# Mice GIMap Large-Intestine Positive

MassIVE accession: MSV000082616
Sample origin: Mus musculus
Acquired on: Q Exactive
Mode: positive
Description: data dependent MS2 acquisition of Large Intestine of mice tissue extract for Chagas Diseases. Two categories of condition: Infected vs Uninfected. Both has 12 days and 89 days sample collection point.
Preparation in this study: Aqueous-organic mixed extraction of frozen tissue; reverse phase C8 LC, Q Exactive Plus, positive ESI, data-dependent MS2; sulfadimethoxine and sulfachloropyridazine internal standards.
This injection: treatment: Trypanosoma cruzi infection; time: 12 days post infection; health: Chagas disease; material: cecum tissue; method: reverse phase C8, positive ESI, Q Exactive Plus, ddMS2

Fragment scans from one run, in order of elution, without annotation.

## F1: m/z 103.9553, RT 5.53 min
(58.0656,205)
(60.0811,1000)
(62.9294,605)
(69.8947,22)

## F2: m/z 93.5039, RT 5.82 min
(52.9764,50)
(62.0240,122)
(71.0292,1000)
(77.9169,53)

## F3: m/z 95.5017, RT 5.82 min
(67.0545,739)
(68.0497,955)
(72.0279,1000)
(93.0702,189)
